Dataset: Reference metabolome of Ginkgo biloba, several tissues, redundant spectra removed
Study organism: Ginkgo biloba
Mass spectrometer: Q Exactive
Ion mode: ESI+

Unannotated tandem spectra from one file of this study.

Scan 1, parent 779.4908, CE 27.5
779.4922 100
95.0860 26
67.0549 25
93.0703 17
79.0549 12
711.3458 11
158.1136 11
338.2545 10
442.8894 10
466.2057 10
81.0704 10
181.0289 9
91.0554 9
55.0428 9
109.0653 9
69.0707 8
78.0758 8
74.0901 7

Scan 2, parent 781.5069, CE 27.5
781.5091 100
67.0549 13
81.0704 12
335.2191 10
395.2377 8
618.1909 8
69.0707 8
293.2084 8
386.8999 8
95.0860 7
213.9539 6
167.9054 5
76.9452 5
73.9084 5

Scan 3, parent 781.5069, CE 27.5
781.5059 100
560.5715 10
244.8624 9
438.7186 9
102.8957 8

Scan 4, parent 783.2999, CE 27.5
137.0596 100
539.2037 31
783.2953 30
599.2278 23
122.0365 14
151.0753 9
201.0917 9
189.0908 9
187.0754 8
131.0492 7
94.0420 7
91.0545 6
723.2766 6
322.1234 5
475.1542 5
128.0616 5
291.1008 5
231.0819 5
261.0905 5
175.0750 5
663.2654 5
670.5762 5
203.0873 5

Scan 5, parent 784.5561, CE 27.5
67.0548 100
81.0704 89
95.0858 79
335.2579 46
93.0702 42
612.6184 42
104.1071 42
310.3051 36
79.0545 32
69.0704 31
58.0387 27
55.0551 26

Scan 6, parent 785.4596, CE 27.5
785.4586 100
171.8050 5
84.9099 4
57.0098 3
61.0056 3

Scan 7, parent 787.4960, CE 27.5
787.4963 100
81.0704 20
67.0549 18
59.0611 18
121.1010 11
85.0290 11
778.8719 11
95.0858 11
93.0702 9
598.2993 9
292.7538 9
344.7739 9
688.5439 9
305.7655 9
415.4929 8
91.0547 8
346.9984 8
57.0341 8
79.0549 8
422.9106 8
61.0291 7
73.0291 7
244.2012 7
154.0899 7
71.0563 5

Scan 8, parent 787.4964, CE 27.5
787.4963 100
59.0612 25
81.0705 23
93.0703 14
79.0547 14
111.9343 10
135.1171 10
473.8378 10
71.0497 10
162.1984 10
180.9641 9
147.0436 9
158.0184 9
67.0551 9
99.0262 9
69.0343 8
88.0098 8
73.0292 7

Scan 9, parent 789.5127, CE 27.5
789.5040 100
448.0905 23
272.7731 19
93.0705 17

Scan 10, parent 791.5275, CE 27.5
791.5269 100
535.2878 14
438.8082 13
145.8987 12
580.5367 12
334.7819 11
298.0204 10
85.0291 10
62.8896 9
88.1068 9

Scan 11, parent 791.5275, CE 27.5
791.5291 100
497.3055 18
688.3727 15
516.1016 13
97.0287 13
85.0289 12
498.8613 11
752.8446 11
600.2208 11
467.6848 10
95.0864 9
83.0859 9
74.1048 8

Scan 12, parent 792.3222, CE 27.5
131.0492 100
103.0546 43
137.0598 42
163.0753 34
219.1014 18
187.0755 9
189.0914 9
591.2203 7
175.0757 5
201.0908 5
99.0445 5

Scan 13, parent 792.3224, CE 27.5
137.0597 100
187.0753 20
175.0753 15
189.0910 8
217.0859 7
131.0491 7
81.0341 6
205.0858 6
122.0364 5
129.0700 4

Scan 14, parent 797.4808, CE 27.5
797.4815 100
81.0706 23
95.0861 15
390.8414 14
647.8088 14
769.1318 12
67.0550 12
264.7376 12
142.1380 10
130.1143 10

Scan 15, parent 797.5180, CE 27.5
797.5197 100
67.0549 50
81.0703 44
95.0862 29
337.2717 28
91.0549 26
338.2759 26
93.0707 25
324.2512 23
79.0550 21
144.1236 20
374.4189 20
101.9702 20
69.0704 17

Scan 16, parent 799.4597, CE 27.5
799.4601 100
67.0549 12
91.0549 11
93.0702 9
81.0706 9
95.0859 8
105.0704 7
85.0289 6
243.0841 6
298.0465 6
370.0895 6
81.0341 6
133.1010 6
577.6207 6
661.3558 6
696.6493 6
69.0341 6
91.0392 5
696.7930 5
61.0291 5
97.0288 5
138.0110 5
109.1020 5
117.9073 4
81.0618 3

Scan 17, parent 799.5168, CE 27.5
799.5186 100
383.2416 21
69.0707 8
741.0808 7
81.0706 6
630.0785 6
67.0551 5
95.0865 5
83.0860 5
89.8868 5
202.2017 5
114.9645 4

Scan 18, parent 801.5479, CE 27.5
801.5478 100
184.0730 19
67.0547 14
91.0397 12
95.0860 12
519.2927 11
61.0290 11
129.9761 9
81.0706 9
86.0967 9
145.8282 9
69.0340 8
86.9735 8
71.9213 7

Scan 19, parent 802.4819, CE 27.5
468.2180 100
427.1895 51
452.2260 44
784.4697 43
802.4816 36
409.1833 27
469.2278 27
411.2007 24
256.0055 22
55.9354 21
312.0692 19
428.2017 19
756.4736 15
451.2185 15
244.0049 12
232.9904 12
242.9976 12
241.9902 10
116.9770 10
184.1113 9
118.9866 8

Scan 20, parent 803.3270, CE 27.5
137.0595 100
435.1779 81
495.1997 38
619.2497 38
219.1019 20
189.0922 18
790.3472 16
174.0678 14
129.0706 13
405.1678 13
367.2610 12
481.2494 12
151.0762 12
91.0550 10
68.0857 10
146.8356 10

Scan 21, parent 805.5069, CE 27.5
805.5024 100
81.0704 31
95.0859 19
165.9733 17
67.0549 16
85.0289 16
660.3542 16
93.0702 16
144.8824 15
349.2090 15
57.0343 14
138.8804 13
128.0156 13
69.0706 12
76.9996 11

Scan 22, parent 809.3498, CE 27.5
809.3509 100
722.0929 12
788.4035 9
90.1035 9

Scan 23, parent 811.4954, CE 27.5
811.4973 100
67.0548 14
85.0289 13
97.0289 12
95.0858 12
533.2736 10
81.0704 9
699.2069 8
663.0172 7
81.0346 7
131.0849 7
93.0704 6

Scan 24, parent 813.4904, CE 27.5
813.4897 100
685.3485 10
108.0124 9
202.8578 9
135.9356 8
136.0493 8
60.0388 7

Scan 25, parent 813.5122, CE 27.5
813.5115 100
81.0706 19
67.0551 12
85.0288 9
97.0290 8
95.0865 7
73.0290 7
144.9482 7
61.0295 6

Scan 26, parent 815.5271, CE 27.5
815.5234 100
182.2039 20
227.9321 18
95.0860 18
81.0705 17
207.0730 15
210.7777 15
119.0863 14
100.0590 14
135.8990 13

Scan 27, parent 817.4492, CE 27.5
817.4505 100
81.0702 10
796.8931 10
174.8938 9
575.3150 9
67.0548 8
56.9745 7
69.1001 6

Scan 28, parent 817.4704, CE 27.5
817.4689 100
81.0706 15
67.0551 13
93.0701 11
683.7458 11
105.0703 10
85.0285 9
79.0551 9
81.0336 8
95.0863 8
179.1712 8
297.2743 8
211.1728 7
61.0292 7
69.0343 7
73.0287 6
91.0549 6
135.0794 6
66.0994 5

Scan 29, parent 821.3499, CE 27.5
821.3509 100
433.1968 10
403.0415 8
176.0846 7
434.3400 7
302.1178 7
356.1124 7
201.0410 7
214.1833 6

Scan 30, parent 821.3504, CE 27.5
821.3532 100
363.8120 22
772.0723 21
228.1935 19

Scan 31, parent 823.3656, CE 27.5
823.3639 100
515.7764 13
250.8248 12
717.3867 11
772.0090 11
177.9286 11
597.7173 11

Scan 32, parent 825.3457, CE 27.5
825.3448 100
159.0412 8
397.1663 8
384.4581 7
137.0602 7
89.9588 5

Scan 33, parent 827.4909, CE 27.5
827.4879 100
81.0704 25
95.0858 18
535.2852 17
550.1752 17
91.0548 16
93.0704 15
555.4531 13
67.0548 12
69.0340 12
389.4315 12
97.0288 12
420.3411 12
79.0545 11
179.1427 11
70.0605 9

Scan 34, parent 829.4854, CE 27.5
829.4802 100
188.9759 30
636.3470 29
165.0848 28
720.8938 27
803.1142 26
602.1343 26
676.5364 26
628.3737 24
143.1629 24
196.2049 24
62.9096 22
67.0547 21
66.0420 18

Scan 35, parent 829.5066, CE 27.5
829.5067 100
67.0549 15
81.0703 12
95.0861 12
85.0287 11
93.0703 11
97.0288 9
714.2828 8
69.0342 8
257.2877 7
73.0291 7
289.8574 7
207.1789 6
81.0888 6
76.0434 5
61.0291 5

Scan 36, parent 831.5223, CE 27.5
831.5218 100
81.0702 20
67.0548 16
95.0861 11
783.9702 10
85.0288 9
61.0291 9
149.9396 9
465.8468 9
109.1012 8
140.8211 8

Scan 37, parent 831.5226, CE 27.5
831.5189 100
95.0860 17
81.0704 15
93.0701 14
67.0549 13
335.2207 12
690.4612 12
91.0395 11
61.0292 11
456.5383 11
556.8196 11
272.1991 10
221.2112 9
69.0341 9
155.9960 9
63.9712 7

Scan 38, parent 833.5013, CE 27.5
833.5008 100
81.0707 57
67.0548 49
95.0860 41
121.1021 35
147.0445 31
758.0728 29
400.2705 26
107.0860 25
93.0701 23
61.0292 22
146.8560 19
91.0549 19
60.9271 17

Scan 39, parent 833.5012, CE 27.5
833.5008 100
81.0703 23
67.0548 17
61.0291 15
85.0290 13
95.0861 11
79.0548 11
73.0292 11
329.9636 11
566.1591 11
97.0292 10
93.0705 10
346.4077 9
220.0784 9
247.7470 9
175.1843 9
70.8878 9
69.0704 7

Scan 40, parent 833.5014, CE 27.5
833.5022 100
67.0549 19
81.0704 16
95.0859 15
93.0704 13
97.0288 13
79.0547 13
85.0291 12
73.0290 9
491.2573 9
61.0291 9
69.0704 9
91.0548 8
498.8224 8
121.1017 7
655.1516 7
336.9430 7
135.1175 6
89.9529 6
69.0343 5
114.9848 5
91.0390 5
218.2357 5
